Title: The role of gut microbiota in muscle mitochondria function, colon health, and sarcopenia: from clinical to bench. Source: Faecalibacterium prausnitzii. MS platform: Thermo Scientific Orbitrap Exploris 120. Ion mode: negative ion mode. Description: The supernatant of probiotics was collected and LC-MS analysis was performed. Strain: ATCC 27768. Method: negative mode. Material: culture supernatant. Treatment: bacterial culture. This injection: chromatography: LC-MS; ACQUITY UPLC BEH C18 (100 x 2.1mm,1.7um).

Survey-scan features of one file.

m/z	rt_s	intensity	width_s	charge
175.0	41	1.9e6	7	-
329.2	41	1.1e6	7	1
80.0	41	9.8e5	5	-
136.0	41	9.2e5	3	-
223.1	41	8.6e5	5	-
354.2	41	8.1e5	5	1
143.9	41	6.7e5	4	-
117.0	41	2.9e5	7	-
452.2	41	2.7e5	9	-
490.2	41	2.6e5	3	-
228.1	42	2.8e6	9	-
322.1	42	1.7e6	5	-
206.0	42	1.6e6	8	-
247.0	42	1.5e6	10	-
429.2	42	1.4e6	3	1
205.0	42	1.4e6	8	-
504.2	42	1.3e6	3	1
159.0	42	1.3e6	5	-
347.2	42	1.1e6	5	-
323.1	42	6.4e5	4	-
306.1	42	4.0e5	6	-
349.2	42	3.9e5	12	-
385.2	42	3.9e5	4	-
268.1	42	2.5e5	5	-
476.2	42	1.6e5	3	-
278.1	42	1.3e6	4	-
225.1	42	4.6e5	8	-
271.2	43	2.3e6	9	-
333.1	43	2.1e6	5	-
343.1	43	1.5e6	3	-
307.1	43	1.2e6	5	-
415.2	43	6.1e5	3	-
356.1	43	3.6e5	5	-
498.2	43	3.1e5	6	-
475.3	43	2.9e5	7	-
290.1	44	1.1e6	11	-
367.2	44	6.4e5	4	-
357.2	44	4.7e5	3	-
75.0	44	4.7e5	15	-
473.2	44	3.5e5	4	-
108.0	44	3.2e5	11	-
353.1	44	2.2e5	9	-
221.1	44	1.1e6	5	-
152.1	44	9.9e5	11	-
312.1	44	3.0e5	9	-
403.2	45	2.3e6	6	1
345.1	45	2.1e6	6	1
264.1	45	1.5e6	7	-
344.1	45	5.2e5	7	-
316.1	45	4.8e5	8	-
484.3	45	3.9e5	6	-
341.1	45	2.7e5	9	-
542.3	45	2.7e5	3	-
324.1	45	2.4e5	3	-
283.1	46	2.4e6	5	-
300.1	46	2.1e6	10	-
276.0	46	7.4e5	8	-
167.0	46	5.4e5	15	-
338.1	46	4.1e5	10	-
439.2	46	3.7e5	3	-
178.1	46	3.4e5	4	-
336.1	46	3.4e5	6	-
369.1	46	3.2e5	21	-
118.0	46	2.8e5	5	-
402.2	46	1.7e5	17	-
518.2	46	1.2e5	3	-
461.2	46	2.9e5	3	-
192.0	47	2.0e6	15	-
171.1	47	1.2e6	7	-
255.2	47	8.1e5	8	-
354.2	47	6.6e5	3	1
314.2	47	4.9e5	3	-
376.1	47	4.3e5	4	-
365.1	47	4.2e5	5	-
479.2	47	3.2e5	5	-
177.0	47	2.5e5	11	-
237.1	47	2.4e5	3	-
417.2	47	2.2e5	3	-
366.2	47	2.0e5	13	-
193.0	48	1.5e6	15	-
124.0	48	1.2e6	5	-
326.1	48	7.3e5	5	-
194.1	48	6.7e5	7	-
180.1	48	5.2e5	7	-
266.1	48	4.0e5	3	-
268.1	48	3.9e5	5	-
233.1	48	2.7e6	3	-
331.1	48	8.1e5	4	-
71.0	48	6.2e5	5	-
372.2	48	2.2e5	3	-
305.1	49	2.2e6	3	1
157.0	49	2.0e6	4	-
428.2	49	1.9e6	11	-
174.0	49	1.9e6	5	-
241.0	49	1.6e6	6	-
317.1	49	1.2e6	3	-
227.1	49	1.2e6	5	-
269.1	49	1.1e6	6	1
172.1	49	9.9e5	12	-
140.0	49	9.6e5	9	-
297.1	49	9.5e5	4	-
207.1	49	7.3e5	7	-
164.1	49	6.3e5	14	-
327.2	49	5.5e5	5	-
397.1	49	4.7e5	5	-
231.2	49	3.7e5	11	-
359.2	49	3.0e5	6	-
105.0	49	2.8e5	5	-
330.2	49	2.1e5	5	-
430.2	49	1.9e5	5	-
139.0	49	1.6e5	9	-
396.2	49	1.5e5	10	-
229.1	50	1.8e6	5	-
184.0	50	1.6e6	9	-
363.2	50	1.2e6	4	1
315.2	50	5.3e5	5	-
115.0	50	5.2e5	5	-
278.1	50	5.1e5	5	-
468.2	50	2.4e5	5	-
462.2	50	1.6e5	5	-
370.2	50	1.6e5	15	-
231.0	50	6.6e5	12	-
208.1	50	3.1e5	6	-
120.0	50	1.9e5	7	-
431.2	51	1.5e6	4	1
387.1	51	1.5e6	5	-
534.2	51	9.9e5	5	1
362.1	51	8.0e5	7	-
257.1	51	7.7e5	9	-
562.2	51	4.1e5	5	-
86.0	51	2.9e5	10	-
497.2	51	2.7e5	4	-
251.1	51	1.6e5	7	-
129.1	52	9.6e5	15	-
148.0	52	9.5e5	12	-
395.1	52	3.9e5	5	-
302.1	52	3.1e5	13	-
323.1	52	2.4e5	7	-
356.1	53	1.1e6	5	-
509.2	53	5.8e5	4	-
406.2	54	8.5e5	4	-
203.1	54	4.9e5	4	-
410.2	54	3.9e5	5	-
296.1	54	3.0e5	7	-
475.3	54	2.9e5	3	-
110.0	54	1.6e5	5	-
243.1	54	1.6e6	6	-
221.1	54	1.6e6	5	-
169.1	54	9.3e5	8	-
384.1	54	4.7e5	5	-
315.1	54	3.3e5	6	-
329.2	55	1.1e6	3	-
524.2	55	4.6e5	3	-
144.0	55	2.3e5	7	-
381.2	56	9.3e5	3	-
499.2	56	1.0e6	5	1
484.2	56	7.0e5	4	-
104.0	56	4.0e5	5	-
213.0	57	2.1e6	3	-
80.0	57	1.1e6	5	-
180.0	57	4.4e5	8	-
331.0	57	2.7e5	3	-
358.1	57	2.3e5	3	-
361.0	58	1.6e6	5	-
380.0	58	4.6e5	4	-
142.1	58	3.2e5	17	-
208.1	58	2.8e5	9	-
180.1	58	2.1e5	5	-
223.1	58	1.1e6	5	-
195.1	59	1.6e6	4	-
292.1	59	1.3e6	5	1
173.0	59	9.9e5	16	-
483.2	59	7.8e5	5	-
365.2	59	5.8e5	6	-
315.1	59	4.1e5	5	-
496.2	59	3.2e5	4	-
114.1	60	1.4e6	13	-
345.1	60	1.3e6	7	-
230.1	60	8.6e5	8	-
512.2	60	3.8e5	8	-
204.1	60	2.3e6	5	-
158.0	60	2.2e6	13	-
84.0	60	6.9e5	14	-
285.1	60	6.1e5	9	-
424.2	60	3.2e5	7	-
434.2	61	1.8e6	5	1
450.3	61	1.8e6	6	-
224.1	61	1.5e6	5	-
335.2	61	8.5e5	15	-
166.1	61	8.4e5	11	-
468.2	61	5.6e5	6	-
405.1	61	5.0e5	9	-
489.3	61	4.4e5	3	-
282.1	61	3.5e5	8	-
467.2	61	3.2e5	5	-
395.1	61	2.4e5	3	-
74.0	61	2.1e5	5	-
157.1	62	2.4e6	10	-
156.0	62	9.8e5	5	-
440.2	62	7.8e5	6	-
